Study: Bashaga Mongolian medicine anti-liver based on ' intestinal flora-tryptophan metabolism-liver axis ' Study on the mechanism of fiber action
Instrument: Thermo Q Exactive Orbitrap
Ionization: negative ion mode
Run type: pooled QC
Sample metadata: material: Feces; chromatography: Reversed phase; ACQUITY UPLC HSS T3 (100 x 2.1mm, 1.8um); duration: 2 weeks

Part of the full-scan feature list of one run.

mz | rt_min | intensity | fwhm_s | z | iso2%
609.2135 | 7.17 | 1.5e5 | 22 | 1 | -
337.8612 | 7.17 | 7.7e4 | 100 | - | -
457.2964 | 7.17 | 6.2e4 | 9 | - | -
138.9057 | 7.17 | 3.7e4 | 22 | - | -
484.7899 | 7.17 | 3.5e4 | 17 | - | -
251.8457 | 7.17 | 3.2e4 | 20 | - | -
391.2260 | 7.17 | 2.7e4 | 20 | - | -
124.8900 | 7.20 | 4.0e5 | 152 | - | -
170.8832 | 7.20 | 3.1e5 | 87 | - | -
103.9189 | 7.20 | 2.9e5 | 76 | - | -
277.1446 | 7.20 | 1.8e5 | 6 | - | -
178.8331 | 7.20 | 1.7e5 | 11 | - | -
498.7841 | 7.20 | 1.1e5 | 31 | - | -
537.3251 | 7.20 | 1.0e5 | 17 | - | -
242.8995 | 7.20 | 8.3e4 | 31 | - | -
491.3378 | 7.20 | 8.3e4 | 17 | - | -
145.8611 | 7.20 | 8.0e4 | 28 | - | -
120.8975 | 7.20 | 7.7e4 | 59 | - | -
465.3043 | 7.20 | 7.2e4 | 15 | - | -
596.3937 | 7.20 | 6.5e4 | 11 | - | -
341.2695 | 7.20 | 6.4e4 | 15 | - | -
139.8716 | 7.20 | 6.2e4 | 22 | - | -
449.2909 | 7.20 | 6.0e4 | 13 | - | -
356.0469 | 7.20 | 6.0e4 | 13 | - | -
224.8030 | 7.20 | 5.8e4 | 24 | - | -
513.2876 | 7.20 | 5.3e4 | 17 | - | -
445.3325 | 7.20 | 5.3e4 | 26 | - | -
227.9344 | 7.20 | 2.3e4 | 13 | - | -
255.2320 | 7.24 | 5.2e5 | 7 | 1 | -
698.1323 | 7.24 | 4.2e5 | 9 | - | -
598.2083 | 7.24 | 3.7e5 | 13 | - | -
569.1924 | 7.24 | 3.6e5 | 7 | - | -
550.2083 | 7.24 | 3.1e5 | 7 | - | -
593.2061 | 7.24 | 2.2e5 | 7 | - | -
540.3027 | 7.24 | 1.4e5 | 9 | - | -
136.9086 | 7.24 | 1.0e5 | 215 | - | -
113.0696 | 7.24 | 9.0e4 | 9 | - | -
390.8708 | 7.24 | 2.1e4 | 26 | - | -
920.5623 | 7.27 | 2.4e5 | 9 | - | -
595.1851 | 7.27 | 2.2e5 | 11 | - | -
510.2376 | 7.27 | 1.6e5 | 15 | - | -
502.2932 | 7.27 | 1.1e5 | 7 | - | -
592.1958 | 7.27 | 9.2e4 | 9 | - | -
328.0523 | 7.27 | 3.4e4 | 15 | - | -
154.8677 | 7.27 | 2.9e4 | 26 | - | -
725.3959 | 7.31 | 5.0e5 | 11 | 1 | -
699.3802 | 7.31 | 1.7e5 | 20 | 1 | -
411.1472 | 7.31 | 1.2e5 | 7 | - | -
475.3060 | 7.31 | 8.5e4 | 13 | - | -
598.3358 | 7.31 | 6.0e4 | 13 | - | -
605.2431 | 7.31 | 5.9e4 | 11 | - | -
716.3700 | 7.31 | 4.1e4 | 13 | - | -
251.2015 | 7.31 | 3.9e4 | 9 | - | -
279.2328 | 7.35 | 5.1e5 | 9 | - | -
323.2226 | 7.35 | 4.7e5 | 9 | - | -
598.2990 | 7.35 | 7.2e4 | 9 | - | -
568.2055 | 7.35 | 7.0e4 | 22 | - | -
123.0075 | 7.35 | 3.9e4 | 33 | - | -
195.8065 | 7.35 | 3.8e4 | 11 | - | -
541.3716 | 7.35 | 2.3e4 | 15 | - | -
663.4110 | 7.38 | 1.3e5 | 7 | - | -
962.6102 | 7.38 | 1.2e5 | 9 | - | -
371.1528 | 7.38 | 7.8e4 | 11 | - | -
625.3076 | 7.38 | 7.4e4 | 9 | - | -
657.2446 | 7.38 | 6.7e4 | 9 | - | -
463.3794 | 7.38 | 5.1e4 | 17 | - | -
158.9775 | 7.38 | 3.8e4 | 13 | - | -
245.9027 | 7.38 | 2.3e4 | 20 | - | -
480.3097 | 7.42 | 4.6e5 | 11 | 1 | -
608.3178 | 7.42 | 3.7e5 | 9 | 1 | -
530.3019 | 7.42 | 3.6e5 | 9 | 1 | 36
106.0398 | 7.42 | 2.6e5 | 9 | - | -
612.2607 | 7.42 | 2.3e5 | 9 | 1 | -
640.2548 | 7.42 | 2.0e5 | 9 | - | -
686.2609 | 7.42 | 1.8e5 | 9 | - | -
552.2557 | 7.42 | 1.3e5 | 20 | - | -
145.9299 | 7.42 | 4.0e4 | 11 | - | -
375.2114 | 7.42 | 3.5e4 | 13 | - | -
535.2650 | 7.46 | 2.1e5 | 20 | 1 | -
291.1965 | 7.46 | 1.2e5 | 11 | - | -
315.2543 | 7.46 | 9.9e4 | 11 | - | -
557.2739 | 7.46 | 8.3e4 | 11 | - | -
118.9315 | 7.46 | 3.9e4 | 13 | - | -
499.3082 | 7.46 | 3.3e4 | 17 | - | -
441.1929 | 7.46 | 2.8e4 | 13 | - | -
157.9302 | 7.46 | 2.7e4 | 17 | - | -
471.3114 | 7.49 | 3.5e5 | 11 | 1 | -
567.2024 | 7.49 | 2.5e5 | 24 | - | -
580.3279 | 7.49 | 1.8e5 | 17 | - | -
209.9484 | 7.49 | 9.9e4 | 39 | - | -
219.8449 | 7.49 | 8.2e4 | 80 | - | -
459.3118 | 7.49 | 5.0e4 | 17 | - | -
327.2000 | 7.49 | 4.8e4 | 7 | - | -
635.1898 | 7.49 | 3.9e4 | 9 | - | -
457.2964 | 7.49 | 3.7e4 | 20 | - | -
163.0027 | 7.49 | 3.1e4 | 22 | - | -
485.3271 | 7.49 | 3.1e4 | 17 | - | -
421.2956 | 7.49 | 3.0e4 | 24 | - | -
299.2590 | 7.49 | 3.0e4 | 13 | - | -
537.3432 | 7.49 | 2.7e4 | 17 | - | -
493.3015 | 7.53 | 1.8e5 | 9 | - | -
537.2891 | 7.53 | 1.8e5 | 17 | 1 | -
481.3533 | 7.53 | 1.6e5 | 11 | 1 | -
473.3274 | 7.53 | 1.5e5 | 11 | 1 | -
425.2311 | 7.53 | 1.0e5 | 11 | - | -
659.5099 | 7.53 | 9.9e4 | 13 | 1 | -
477.3066 | 7.53 | 8.3e4 | 13 | - | -
507.3320 | 7.53 | 8.1e4 | 15 | - | -
522.3347 | 7.53 | 6.4e4 | 15 | - | -
221.8419 | 7.53 | 6.3e4 | 30 | - | -
249.8486 | 7.53 | 5.3e4 | 41 | - | -
521.3483 | 7.53 | 5.0e4 | 52 | - | -
517.3149 | 7.53 | 4.2e4 | 11 | - | -
189.9308 | 7.53 | 3.7e4 | 30 | - | -
245.0429 | 7.53 | 3.6e4 | 17 | - | -
299.8242 | 7.53 | 3.6e4 | 13 | - | -
549.3794 | 7.53 | 3.1e4 | 28 | - | -
395.1525 | 7.57 | 3.3e5 | 11 | - | -
507.3093 | 7.57 | 1.7e5 | 30 | - | -
313.2385 | 7.57 | 1.4e5 | 11 | - | -
251.1650 | 7.57 | 9.9e4 | 9 | - | -
225.9261 | 7.57 | 4.9e4 | 28 | - | -
209.8332 | 7.57 | 3.4e4 | 24 | - | -
220.8341 | 7.57 | 3.0e4 | 22 | - | -
179.8408 | 7.57 | 2.5e4 | 20 | - | -
478.3616 | 7.57 | 2.4e4 | 30 | - | -
311.1687 | 7.57 | 2.4e4 | 24 | - | -
489.8239 | 7.57 | 2.2e4 | 11 | - | -
429.2969 | 7.60 | 4.1e5 | 11 | 1 | -
581.3320 | 7.60 | 1.3e5 | 15 | - | -
492.7709 | 7.60 | 5.2e4 | 39 | - | -
180.8302 | 7.60 | 4.2e4 | 50 | - | -
451.3063 | 7.60 | 4.0e4 | 39 | - | -
363.8756 | 7.60 | 3.8e4 | 15 | - | -
208.9358 | 7.60 | 3.3e4 | 37 | - | -
537.3764 | 7.60 | 3.1e4 | 9 | - | -
241.7578 | 7.60 | 2.4e4 | 50 | - | -
316.8696 | 7.60 | 2.4e4 | 24 | - | -
543.3903 | 7.64 | 3.3e5 | 9 | - | -
469.2951 | 7.64 | 2.0e5 | 22 | 1 | -
578.2186 | 7.64 | 1.7e5 | 9 | 1 | -
433.3323 | 7.64 | 1.5e5 | 11 | - | -
483.3115 | 7.64 | 1.4e5 | 9 | - | -
624.3514 | 7.64 | 1.4e5 | 13 | - | -
601.2468 | 7.64 | 1.3e5 | 9 | - | -
546.2815 | 7.64 | 1.1e5 | 9 | - | -
501.3220 | 7.64 | 9.7e4 | 9 | - | -
616.1577 | 7.64 | 7.6e4 | 7 | - | -
563.2714 | 7.64 | 6.5e4 | 9 | - | -
618.1536 | 7.64 | 5.1e4 | 13 | - | -
453.3220 | 7.64 | 5.0e4 | 59 | - | -
565.3725 | 7.64 | 3.4e4 | 11 | - | -
259.8775 | 7.64 | 3.2e4 | 33 | - | -
185.9254 | 7.64 | 2.4e4 | 35 | - | -
505.2997 | 7.64 | 2.2e4 | 20 | - | -
390.8701 | 7.64 | 2.2e4 | 17 | - | -
550.3219 | 7.64 | 2.1e4 | 11 | - | -
536.2082 | 7.67 | 3.8e5 | 7 | - | -
725.3960 | 7.67 | 2.8e5 | 9 | 1 | -
497.2889 | 7.67 | 2.1e5 | 32 | - | -
504.2711 | 7.67 | 2.0e5 | 9 | - | -
106.0397 | 7.67 | 1.4e5 | 9 | - | -
240.9017 | 7.67 | 1.3e5 | 104 | - | -
523.3638 | 7.67 | 7.3e4 | 93 | - | -
417.3010 | 7.67 | 6.8e4 | 13 | - | -
343.2489 | 7.67 | 5.3e4 | 15 | - | -
471.3476 | 7.67 | 5.3e4 | 13 | - | -
489.3225 | 7.67 | 5.2e4 | 13 | - | -
508.3127 | 7.67 | 4.7e4 | 30 | - | -
443.3162 | 7.67 | 4.3e4 | 28 | - | -
420.8410 | 7.67 | 4.3e4 | 61 | - | -
487.3427 | 7.67 | 4.1e4 | 22 | - | -
197.9097 | 7.67 | 2.2e4 | 17 | - | -
197.8890 | 7.71 | 2.4e5 | 163 | - | -
683.3853 | 7.71 | 2.0e5 | 11 | - | -
289.1809 | 7.71 | 1.5e5 | 9 | - | -
598.2988 | 7.71 | 8.7e4 | 9 | - | -
564.3318 | 7.71 | 6.7e4 | 9 | - | -
217.8651 | 7.71 | 5.8e4 | 24 | - | -
511.2687 | 7.71 | 5.0e4 | 20 | - | -
125.8978 | 7.71 | 4.2e4 | 39 | - | -
129.9352 | 7.71 | 3.4e4 | 15 | - | -
179.9354 | 7.71 | 3.3e4 | 24 | - | -
117.0545 | 7.71 | 3.3e4 | 11 | - | -
495.3152 | 7.75 | 1.1e5 | 13 | - | -
540.3031 | 7.75 | 8.6e4 | 11 | - | -
497.3483 | 7.75 | 2.7e4 | 24 | - | -
138.0185 | 7.75 | 2.1e4 | 30 | - | -
455.2418 | 7.78 | 3.3e5 | 11 | - | -
243.1963 | 7.78 | 2.5e5 | 9 | - | -
271.2279 | 7.78 | 2.1e5 | 9 | - | -
503.3378 | 7.78 | 2.1e5 | 13 | - | -
335.2594 | 7.78 | 1.6e5 | 9 | - | -
451.3432 | 7.78 | 1.1e5 | 13 | - | -
329.2156 | 7.78 | 8.7e4 | 19 | - | -
604.1952 | 7.78 | 8.7e4 | 6 | - | -
246.8948 | 7.78 | 3.9e4 | 17 | - | -
525.2859 | 7.78 | 3.9e4 | 13 | - | -
197.9056 | 7.78 | 3.0e4 | 28 | - | -
344.8645 | 7.78 | 2.8e4 | 35 | - | -
